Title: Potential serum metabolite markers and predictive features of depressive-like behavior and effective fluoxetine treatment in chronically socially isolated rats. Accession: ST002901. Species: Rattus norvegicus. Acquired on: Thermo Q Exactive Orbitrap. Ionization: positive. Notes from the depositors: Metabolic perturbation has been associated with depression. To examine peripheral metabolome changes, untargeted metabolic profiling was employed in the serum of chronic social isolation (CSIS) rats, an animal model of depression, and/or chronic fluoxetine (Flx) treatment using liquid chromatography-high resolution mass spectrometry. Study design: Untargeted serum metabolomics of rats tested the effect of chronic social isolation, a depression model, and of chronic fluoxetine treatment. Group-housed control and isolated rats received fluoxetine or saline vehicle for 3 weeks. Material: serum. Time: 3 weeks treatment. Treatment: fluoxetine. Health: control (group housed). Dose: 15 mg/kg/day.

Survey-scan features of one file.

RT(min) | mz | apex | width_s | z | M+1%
12.75 | 294.2270 | 3.2e4 | 80 | - | -
12.75 | 188.0704 | 3.0e4 | 103 | - | -
12.75 | 202.1072 | 2.8e4 | 20 | - | -
12.75 | 170.1286 | 2.7e4 | 90 | - | -
12.75 | 96.0573 | 2.6e4 | 56 | - | -
12.75 | 180.1018 | 2.5e4 | 120 | - | -
12.75 | 300.2013 | 2.4e4 | 36 | - | -
12.75 | 178.0859 | 2.3e4 | 36 | - | -
12.75 | 202.1223 | 2.2e4 | 56 | - | -
12.75 | 204.1229 | 2.2e4 | 106 | - | -
12.75 | 80.0325 | 1.8e4 | 40 | - | -
12.80 | 176.1132 | 1.7e5 | 16 | - | -
12.80 | 236.0404 | 4.5e4 | 16 | - | -
12.80 | 92.1101 | 3.9e4 | 182 | - | -
12.80 | 133.0632 | 3.0e4 | 179 | - | -
12.80 | 126.0184 | 2.7e4 | 36 | - | -
12.80 | 71.0128 | 2.5e4 | 83 | - | -
12.80 | 109.0715 | 2.3e4 | 90 | - | -
12.86 | 228.1703 | 2.1e5 | 13 | - | -
12.86 | 270.0636 | 1.6e5 | 23 | - | -
12.86 | 288.0740 | 1.5e5 | 30 | - | -
12.86 | 286.1393 | 1.3e5 | 16 | - | -
12.86 | 191.0661 | 1.1e5 | 10 | - | -
12.86 | 288.0537 | 6.6e4 | 20 | - | -
12.86 | 265.1112 | 6.3e4 | 59 | - | -
12.86 | 81.0422 | 4.9e4 | 69 | - | -
12.86 | 295.1129 | 3.2e4 | 26 | - | -
12.86 | 80.0368 | 2.6e4 | 255 | - | -
12.86 | 119.0603 | 2.3e4 | 67 | - | -
12.86 | 201.0731 | 1.9e4 | 40 | - | -
12.91 | 144.9820 | 1.1e6 | 53 | - | -
12.91 | 130.1589 | 5.5e5 | 95 | - | -
12.91 | 146.9802 | 5.1e5 | 96 | - | -
12.91 | 141.1133 | 4.9e5 | 69 | - | -
12.91 | 401.1734 | 4.2e5 | 13 | 1 | 22
12.91 | 651.2443 | 2.8e5 | 20 | 1 | 24
12.91 | 834.8882 | 2.6e5 | 20 | 2 | 112
12.91 | 274.0916 | 2.0e5 | 26 | - | -
12.91 | 656.2001 | 1.6e5 | 20 | - | -
12.91 | 126.0218 | 9.1e4 | 63 | - | -
12.91 | 250.0918 | 4.6e4 | 23 | - | -
12.91 | 155.0814 | 4.5e4 | 36 | - | -
12.91 | 320.1632 | 3.4e4 | 13 | - | -
12.91 | 123.0807 | 3.3e4 | 93 | - | -
12.91 | 154.0585 | 2.5e4 | 53 | - | -
12.91 | 381.2596 | 1.8e4 | 36 | - | -
12.97 | 270.1001 | 5.7e5 | 10 | - | -
12.97 | 266.1594 | 3.6e5 | 13 | 1 | 10
12.97 | 634.2178 | 2.2e5 | 20 | 1 | 26
12.97 | 454.1546 | 2.0e5 | 20 | - | -
12.97 | 292.1020 | 1.9e5 | 26 | - | -
12.97 | 89.0684 | 1.6e5 | 10 | - | -
12.97 | 112.0868 | 3.0e4 | 63 | - | -
12.97 | 121.0646 | 2.2e4 | 57 | - | -
12.97 | 597.2929 | 2.1e4 | 20 | - | -
13.02 | 216.0629 | 1.3e6 | 13 | - | -
13.02 | 403.2293 | 1.2e6 | 13 | 1 | 14
13.02 | 305.1450 | 1.1e6 | 17 | 1 | 13
13.02 | 238.0448 | 1.9e5 | 13 | - | -
13.02 | 180.0864 | 1.6e5 | 17 | - | -
13.02 | 260.0267 | 5.6e4 | 13 | - | -
13.02 | 168.0654 | 4.3e4 | 30 | - | -
13.08 | 235.0921 | 1.3e6 | 13 | 1 | 8
13.08 | 298.1005 | 1.2e6 | 13 | 1 | 11
13.08 | 114.0661 | 8.4e5 | 43 | - | -
13.08 | 147.0762 | 3.5e5 | 30 | - | -
13.08 | 320.0824 | 3.3e5 | 13 | - | -
13.08 | 522.2024 | 2.6e5 | 10 | - | -
13.08 | 70.0652 | 2.1e5 | 43 | - | -
13.08 | 327.1269 | 1.7e5 | 13 | - | -
13.08 | 342.0642 | 1.3e5 | 17 | - | -
13.08 | 259.1761 | 1.2e5 | 10 | - | -
13.08 | 240.1338 | 1.1e5 | 13 | - | -
13.08 | 259.0919 | 7.3e4 | 17 | - | -
13.08 | 425.2110 | 6.9e4 | 17 | - | -
13.08 | 126.0548 | 6.0e4 | 271 | - | -
13.08 | 268.1021 | 5.4e4 | 27 | - | -
13.08 | 349.1086 | 3.4e4 | 17 | - | -
13.08 | 138.1024 | 3.0e4 | 20 | - | -
13.08 | 122.0599 | 2.2e4 | 83 | - | -
13.13 | 215.1024 | 6.0e4 | 17 | - | -
13.13 | 220.0814 | 4.9e4 | 27 | - | -
13.19 | 84.0806 | 5.9e5 | 13 | - | -
13.19 | 76.0393 | 4.9e5 | 27 | - | -
13.19 | 60.0558 | 4.7e5 | 63 | - | -
13.19 | 120.0654 | 4.3e5 | 97 | - | -
13.19 | 295.0953 | 3.4e5 | 10 | - | -
13.19 | 133.0607 | 2.1e5 | 13 | - | -
13.19 | 142.1166 | 3.7e4 | 232 | - | -
13.19 | 216.9225 | 3.3e4 | 53 | - | -
13.19 | 191.0401 | 3.2e4 | 57 | - | -
13.19 | 152.1069 | 2.1e4 | 57 | - | -
13.19 | 89.0425 | 1.9e4 | 27 | - | -
13.24 | 226.9511 | 1.1e5 | 50 | - | -
13.24 | 647.8158 | 5.9e4 | 13 | - | -
13.24 | 270.9771 | 5.1e4 | 40 | - | -
13.24 | 243.0950 | 4.8e4 | 27 | - | -
13.24 | 243.9411 | 2.0e4 | 20 | - | -
13.36 | 277.0459 | 6.6e5 | 13 | - | -
13.36 | 169.0969 | 5.9e5 | 30 | 1 | 9
13.36 | 152.0704 | 4.7e5 | 30 | 1 | 8
13.36 | 184.1442 | 3.5e5 | 13 | - | -
13.36 | 299.0277 | 3.4e5 | 13 | - | -
13.36 | 667.2391 | 1.4e5 | 20 | - | -
13.36 | 126.0218 | 1.0e5 | 13 | - | -
13.36 | 134.0599 | 8.9e4 | 33 | - | -
13.36 | 338.1551 | 7.1e4 | 23 | - | -
13.36 | 188.0916 | 2.7e4 | 43 | - | -
13.36 | 100.0721 | 2.4e4 | 23 | - | -
13.36 | 147.1126 | 2.2e4 | 30 | - | -
13.36 | 230.2477 | 1.8e4 | 13 | - | -
13.41 | 74.0600 | 4.9e5 | 37 | - | -
13.41 | 698.3399 | 4.4e5 | 17 | 2 | 68
13.41 | 224.1125 | 2.5e5 | 23 | - | -
13.41 | 246.0944 | 2.2e5 | 33 | 1 | 11
13.41 | 241.0484 | 1.6e5 | 13 | - | -
13.41 | 206.1020 | 1.5e5 | 23 | - | -
13.41 | 302.1340 | 7.2e4 | 17 | - | -
13.41 | 151.0864 | 5.5e4 | 37 | - | -
13.41 | 254.1494 | 5.3e4 | 17 | - | -
13.41 | 470.1496 | 4.4e4 | 17 | - | -
13.47 | 668.3344 | 7.6e5 | 13 | 2 | 59
13.47 | 238.1545 | 2.2e5 | 13 | - | -
13.47 | 288.1911 | 1.7e5 | 20 | 1 | 18
13.47 | 262.1028 | 1.3e5 | 13 | - | -
13.47 | 243.1447 | 1.2e5 | 20 | - | -
13.47 | 83.0687 | 5.4e4 | 70 | - | -
13.52 | 582.2923 | 1.2e6 | 17 | 2 | 58
13.52 | 130.1589 | 5.8e5 | 53 | - | -
13.52 | 266.1593 | 4.9e5 | 13 | - | -
13.52 | 227.1386 | 3.6e5 | 13 | - | -
13.52 | 290.0864 | 7.0e4 | 20 | - | -
13.52 | 672.1942 | 5.9e4 | 20 | - | -
13.52 | 759.5708 | 5.5e4 | 156 | 1 | 71
13.52 | 241.0291 | 3.3e4 | 53 | - | -
13.52 | 413.2655 | 1.9e4 | 23 | - | -
13.58 | 84.0806 | 6.0e5 | 23 | - | -
13.58 | 643.8068 | 1.4e5 | 13 | - | -
13.58 | 289.2116 | 1.3e5 | 10 | - | -
13.58 | 189.0731 | 4.1e4 | 80 | - | -
13.58 | 100.0789 | 2.3e4 | 57 | - | -
13.63 | 474.2551 | 1.1e5 | 20 | 2 | 48
13.63 | 726.8504 | 5.8e4 | 10 | - | -
13.63 | 810.5984 | 5.7e4 | 203 | 1 | 58
13.63 | 546.3521 | 4.4e4 | 27 | - | -
13.63 | 89.0790 | 3.6e4 | 106 | - | -
13.63 | 808.5816 | 3.4e4 | 103 | - | -
13.63 | 780.5496 | 3.0e4 | 23 | - | -
13.63 | 542.3211 | 2.8e4 | 17 | - | -
13.63 | 148.0967 | 2.3e4 | 37 | - | -
13.63 | 227.0837 | 2.1e4 | 40 | - | -
13.63 | 106.0861 | 2.1e4 | 43 | - | -
13.63 | 406.3285 | 2.0e4 | 53 | - | -
13.69 | 197.0005 | 1.2e6 | 23 | - | -
13.69 | 777.3741 | 1.1e6 | 13 | 2 | 95
13.69 | 138.9951 | 7.5e5 | 13 | - | -
13.69 | 224.0113 | 5.3e5 | 23 | - | -
13.69 | 110.0199 | 4.0e5 | 13 | - | -
13.69 | 139.9877 | 2.8e5 | 23 | - | -
13.69 | 180.0216 | 2.6e5 | 23 | - | -
13.69 | 223.9880 | 2.4e5 | 13 | - | -
13.69 | 181.0141 | 2.1e5 | 23 | - | -
13.69 | 180.9895 | 2.1e5 | 20 | - | -
13.69 | 181.9880 | 1.6e5 | 23 | - | -
13.69 | 199.0009 | 1.6e5 | 13 | - | -
13.69 | 141.9831 | 1.2e5 | 23 | - | -
13.69 | 226.0118 | 1.2e5 | 13 | - | -
13.69 | 157.0057 | 1.2e5 | 27 | - | -
13.69 | 186.9807 | 1.1e5 | 13 | - | -
13.69 | 124.0887 | 1.1e5 | 50 | - | -
13.69 | 213.1342 | 9.5e4 | 13 | - | -
13.69 | 153.0107 | 9.3e4 | 27 | - | -
13.69 | 209.9457 | 8.1e4 | 20 | - | -
13.69 | 155.9736 | 7.9e4 | 30 | - | -
13.69 | 103.9550 | 6.3e4 | 30 | - | -
13.69 | 870.4054 | 6.0e4 | 17 | 2 | 84
13.69 | 228.0073 | 4.8e4 | 17 | - | -
13.69 | 167.9983 | 4.5e4 | 23 | - | -
13.69 | 246.1080 | 4.4e4 | 13 | - | -
13.69 | 196.0036 | 4.0e4 | 43 | - | -
13.69 | 238.0269 | 3.7e4 | 43 | - | -
13.69 | 325.1602 | 2.8e4 | 13 | - | -
13.69 | 105.9533 | 2.8e4 | 87 | - | -
13.69 | 274.1755 | 2.7e4 | 13 | - | -
13.69 | 77.0700 | 2.3e4 | 93 | - | -
13.69 | 82.0651 | 1.8e4 | 23 | - | -
13.75 | 114.0660 | 7.8e5 | 126 | - | -
13.75 | 141.1132 | 4.0e5 | 47 | - | -
13.75 | 76.0392 | 3.6e5 | 33 | - | -
13.75 | 260.0524 | 1.6e5 | 13 | - | -
13.75 | 305.1237 | 1.1e5 | 17 | - | -
13.75 | 227.1749 | 9.6e4 | 23 | - | -
13.75 | 163.0711 | 7.0e4 | 20 | - | -
13.75 | 393.2968 | 5.0e4 | 57 | - | -
13.75 | 219.0973 | 3.0e4 | 57 | - | -
13.75 | 86.0234 | 2.6e4 | 103 | - | -
13.75 | 82.9448 | 2.0e4 | 50 | - | -
13.75 | 226.1645 | 1.9e4 | 53 | - | -
13.80 | 182.0921 | 4.8e5 | 17 | 1 | 8
13.80 | 191.1034 | 8.2e4 | 13 | - | -
13.80 | 109.0759 | 7.1e4 | 13 | - | -
13.80 | 128.9506 | 5.8e4 | 20 | - | -
13.80 | 100.0392 | 4.0e4 | 255 | - | -
13.80 | 238.0891 | 3.8e4 | 30 | - | -
13.80 | 139.0501 | 3.1e4 | 60 | - | -
13.80 | 150.0549 | 2.7e4 | 212 | - | -
13.80 | 137.0708 | 2.3e4 | 83 | - | -
13.86 | 154.9899 | 8.9e5 | 23 | - | -
13.86 | 60.0446 | 2.6e5 | 27 | - | -
13.86 | 196.0165 | 2.3e5 | 23 | - | -
13.86 | 335.0727 | 2.1e5 | 13 | - | -
13.86 | 141.9580 | 1.6e5 | 23 | - | -
13.86 | 169.9770 | 1.2e5 | 23 | - | -
13.86 | 137.9872 | 9.9e4 | 30 | - | -
13.86 | 145.9853 | 8.9e4 | 120 | - | -
13.86 | 113.9633 | 5.3e4 | 37 | - | -
13.86 | 223.1061 | 3.7e4 | 50 | - | -
13.86 | 167.0449 | 2.9e4 | 140 | - | -
13.86 | 192.1016 | 2.5e4 | 139 | - | -
13.86 | 159.1221 | 2.2e4 | 47 | - | -
13.86 | 174.1123 | 2.1e4 | 90 | - | -
13.91 | 84.0573 | 6.8e5 | 43 | - | -
13.91 | 187.1438 | 2.8e5 | 13 | - | -
13.91 | 137.9982 | 3.3e4 | 53 | - | -
13.91 | 101.0726 | 1.9e4 | 83 | - | -
13.97 | 296.0651 | 1.4e6 | 17 | 1 | 8
13.97 | 794.2955 | 8.7e5 | 13 | - | -
13.97 | 221.0180 | 8.2e5 | 17 | 1 | 8
13.97 | 124.9994 | 6.0e5 | 17 | - | -
13.97 | 64.5263 | 5.2e5 | 17 | - | -
13.97 | 605.1811 | 5.1e5 | 17 | 1 | 17
13.97 | 358.1122 | 4.7e5 | 13 | 1 | 14
13.97 | 74.0599 | 4.3e5 | 13 | - | -
13.97 | 408.6424 | 3.1e5 | 13 | - | -
13.97 | 553.1676 | 2.6e5 | 13 | - | -
13.97 | 166.0260 | 2.5e5 | 13 | - | -
13.97 | 140.0105 | 1.8e5 | 17 | - | -
13.97 | 358.0339 | 1.2e5 | 17 | - | -
13.97 | 71.0720 | 8.7e4 | 13 | - | -
13.97 | 70.0217 | 8.1e4 | 17 | - | -
13.97 | 101.0708 | 7.9e4 | 20 | - | -
13.97 | 595.1521 | 7.2e4 | 17 | - | -
13.97 | 199.1801 | 6.8e4 | 222 | - | -
13.97 | 83.0399 | 6.0e4 | 17 | - | -
13.97 | 239.0963 | 5.0e4 | 23 | - | -
13.97 | 673.1678 | 4.8e4 | 13 | - | -
13.97 | 443.6042 | 4.3e4 | 13 | - | -
13.97 | 168.0766 | 2.4e4 | 70 | - | -
13.97 | 205.0969 | 2.3e4 | 100 | - | -
14.02 | 84.0806 | 6.9e5 | 47 | - | -
14.02 | 348.0785 | 4.1e5 | 17 | 1 | 8
14.02 | 317.1578 | 1.6e5 | 17 | - | -
14.02 | 98.9840 | 1.3e5 | 17 | - | -
14.02 | 213.1594 | 1.2e5 | 13 | - | -
14.02 | 284.1059 | 1.1e5 | 17 | - | -
14.02 | 443.5874 | 8.4e4 | 17 | - | -
14.02 | 60.0810 | 7.6e4 | 73 | - | -
14.02 | 280.0709 | 7.4e4 | 13 | - | -
14.02 | 786.5989 | 7.2e4 | 166 | 1 | 62
14.02 | 392.1050 | 6.6e4 | 13 | - | -
14.02 | 258.1586 | 6.1e4 | 17 | - | -
14.02 | 141.1019 | 5.5e4 | 17 | - | -
14.02 | 328.3202 | 4.9e4 | 434 | - | -
14.02 | 239.1483 | 4.8e4 | 199 | - | -
14.02 | 622.1701 | 4.6e4 | 17 | - | -
14.02 | 416.0658 | 4.5e4 | 20 | - | -
14.02 | 365.0687 | 4.4e4 | 27 | - | -
14.02 | 356.3514 | 4.0e4 | 27 | - | -
14.02 | 92.0367 | 3.1e4 | 67 | - | -
14.08 | 231.1699 | 7.7e5 | 23 | - | -
14.08 | 83.0686 | 6.9e4 | 57 | - | -
14.08 | 234.1079 | 6.5e4 | 37 | - | -
14.08 | 83.0800 | 6.2e4 | 33 | - | -
14.08 | 338.0500 | 4.2e4 | 23 | - | -
14.13 | 583.2806 | 4.7e4 | 13 | - | -
14.19 | 76.0393 | 3.1e5 | 17 | - | -
14.19 | 126.0660 | 4.7e4 | 288 | - | -
14.19 | 128.9505 | 3.3e4 | 136 | - | -
14.19 | 147.1125 | 3.2e4 | 17 | - | -
14.19 | 198.0039 | 2.5e4 | 70 | - | -
14.19 | 663.8187 | 2.4e4 | 13 | - | -
14.19 | 100.0786 | 1.9e4 | 20 | - | -
14.24 | 130.1588 | 5.8e5 | 40 | - | -
14.24 | 239.0691 | 4.4e5 | 17 | - | -
14.24 | 60.0446 | 2.6e5 | 17 | - | -
14.24 | 248.1388 | 1.8e5 | 13 | - | -
14.24 | 244.1650 | 1.7e5 | 10 | - | -
14.24 | 83.0521 | 9.9e4 | 33 | - | -
14.24 | 173.1283 | 7.1e4 | 27 | - | -
14.24 | 261.0510 | 6.5e4 | 13 | - | -
14.24 | 157.0605 | 4.5e4 | 100 | - | -
14.24 | 229.1655 | 4.1e4 | 13 | - | -
14.24 | 83.0403 | 4.0e4 | 30 | - | -
14.24 | 226.1546 | 3.9e4 | 20 | - | -
14.24 | 299.1822 | 3.2e4 | 100 | - | -
14.24 | 126.0912 | 2.6e4 | 119 | - | -
14.24 | 518.3201 | 2.4e4 | 40 | - | -
14.24 | 253.1517 | 2.2e4 | 13 | - | -
14.24 | 241.0290 | 2.2e4 | 27 | - | -
14.24 | 152.9946 | 2.1e4 | 60 | - | -
14.24 | 147.9834 | 2.0e4 | 43 | - | -
14.24 | 546.3512 | 1.8e4 | 17 | - | -
14.30 | 74.0600 | 4.6e5 | 47 | - | -
14.30 | 60.0558 | 4.2e5 | 146 | - | -
14.30 | 713.8425 | 1.0e5 | 20 | 2 | 65
14.30 | 351.1576 | 3.9e4 | 13 | - | -
14.30 | 239.1382 | 3.5e4 | 20 | - | -
14.30 | 216.9224 | 3.4e4 | 63 | - | -
14.30 | 283.0330 | 3.1e4 | 13 | - | -
14.30 | 238.0888 | 3.0e4 | 27 | - | -
14.30 | 209.9457 | 2.8e4 | 113 | - | -
14.30 | 383.3298 | 1.8e4 | 113 | - | -
14.36 | 135.0026 | 1.1e5 | 60 | - | -
14.36 | 158.9638 | 8.6e4 | 103 | - | -
14.36 | 80.9478 | 5.9e4 | 50 | - | -
14.36 | 270.9771 | 3.9e4 | 40 | - | -
14.36 | 178.0860 | 2.2e4 | 159 | - | -
14.41 | 229.1291 | 1.3e6 | 17 | 1 | 10
14.41 | 251.1109 | 1.7e5 | 17 | - | -
14.41 | 273.0928 | 9.9e4 | 10 | - | -
14.41 | 117.1021 | 2.0e4 | 20 | - | -
14.47 | 296.1268 | 7.7e4 | 13 | - | -
14.47 | 107.9667 | 4.3e4 | 57 | - | -
14.47 | 136.0480 | 2.8e4 | 37 | - | -
14.47 | 188.0703 | 1.9e4 | 44 | - | -
14.52 | 187.1438 | 5.4e5 | 17 | - | -
14.52 | 133.1333 | 1.9e5 | 17 | - | -
14.52 | 253.1996 | 1.0e5 | 13 | - | -
14.52 | 684.2542 | 7.7e4 | 13 | - | -
14.52 | 227.1748 | 7.7e4 | 17 | - | -
14.52 | 142.1225 | 7.3e4 | 43 | - | -
14.52 | 209.1259 | 6.6e4 | 13 | - | -
14.52 | 96.0573 | 2.3e4 | 110 | - | -
14.58 | 105.0423 | 9.5e5 | 30 | - | -
14.58 | 84.0806 | 6.9e5 | 13 | - | -
14.58 | 83.0576 | 4.2e5 | 30 | - | -
14.58 | 72.0807 | 4.0e5 | 93 | 1 | 6
14.58 | 201.9906 | 2.2e4 | 106 | - | -
14.58 | 126.0183 | 1.9e4 | 67 | - | -
14.64 | 144.9819 | 8.8e5 | 23 | - | -
14.64 | 76.0392 | 3.0e5 | 116 | - | -
14.64 | 255.1333 | 2.6e5 | 43 | 1 | 16
14.64 | 60.0446 | 2.2e5 | 27 | - | -
14.64 | 86.0234 | 2.3e4 | 119 | - | -
14.64 | 83.0766 | 2.2e4 | 23 | - | -
14.69 | 180.0863 | 5.0e5 | 13 | - | -
14.69 | 225.1317 | 2.9e5 | 27 | - | -
14.69 | 162.0758 | 2.4e5 | 20 | - | -
14.69 | 172.1077 | 2.0e5 | 13 | - | -
14.69 | 70.0651 | 1.9e5 | 50 | - | -
14.69 | 217.1542 | 1.2e5 | 23 | - | -
14.69 | 144.0653 | 9.1e4 | 232 | - | -
14.69 | 202.0683 | 7.1e4 | 13 | - | -
14.69 | 205.1546 | 5.1e4 | 20 | - | -
14.75 | 199.1186 | 2.9e5 | 13 | - | -
14.75 | 212.1390 | 4.2e4 | 13 | - | -
14.80 | 220.1052 | 6.8e5 | 13 | - | -
14.80 | 154.1336 | 4.3e5 | 13 | - | -
14.80 | 81.0471 | 4.0e4 | 43 | - | -
14.80 | 100.0789 | 2.4e4 | 30 | - | -
14.80 | 174.0814 | 2.1e4 | 113 | - | -
14.80 | 163.0305 | 2.1e4 | 106 | - | -
14.86 | 260.1599 | 2.3e5 | 17 | - | -
14.86 | 266.1856 | 5.6e4 | 17 | - | -
14.86 | 202.1071 | 2.4e4 | 47 | - | -
14.86 | 160.0754 | 2.0e4 | 83 | - | -
14.91 | 204.1471 | 1.8e5 | 27 | - | -
14.91 | 158.1285 | 1.7e5 | 13 | - | -
14.91 | 247.1134 | 5.3e4 | 10 | - | -
14.91 | 621.3496 | 4.6e4 | 13 | - | -
14.91 | 83.0800 | 4.4e4 | 46 | - | -
14.91 | 248.9826 | 2.0e4 | 46 | - | -
14.97 | 84.0573 | 5.0e5 | 60 | - | -
14.97 | 206.0770 | 1.3e5 | 53 | - | -
14.97 | 884.7055 | 1.0e5 | 13 | - | -
14.97 | 884.4531 | 6.9e4 | 16 | - | -
14.97 | 404.1741 | 6.5e4 | 13 | - | -
14.97 | 884.2038 | 4.7e4 | 13 | - | -
14.97 | 124.0237 | 4.2e4 | 63 | - | -
14.97 | 81.0423 | 4.1e4 | 149 | - | -
14.97 | 211.0560 | 2.7e4 | 60 | - | -
14.97 | 100.0721 | 2.5e4 | 36 | - | -
14.97 | 75.0553 | 2.3e4 | 139 | - | -
14.97 | 112.0391 | 1.8e4 | 50 | - | -
15.02 | 192.0614 | 6.2e5 | 60 | 1 | 5
15.02 | 141.1132 | 4.0e5 | 90 | - | -
15.02 | 217.1543 | 1.6e5 | 13 | - | -
15.02 | 124.0405 | 1.2e5 | 26 | - | -
15.02 | 110.0599 | 8.8e4 | 268 | - | -
15.02 | 118.0649 | 6.8e4 | 242 | - | -
15.02 | 193.0621 | 6.3e4 | 56 | - | -
15.02 | 180.8974 | 4.5e4 | 13 | - | -
15.02 | 262.1391 | 3.4e4 | 13 | - | -
15.02 | 259.1394 | 3.2e4 | 13 | - | -
15.02 | 151.0863 | 2.6e4 | 119 | - | -
15.02 | 112.0057 | 2.3e4 | 43 | - | -
15.02 | 134.0810 | 2.0e4 | 69 | - | -
15.08 | 123.0401 | 4.8e5 | 60 | 1 | 5
15.08 | 246.1444 | 3.7e4 | 13 | - | -
15.08 | 158.9155 | 3.2e4 | 13 | - | -
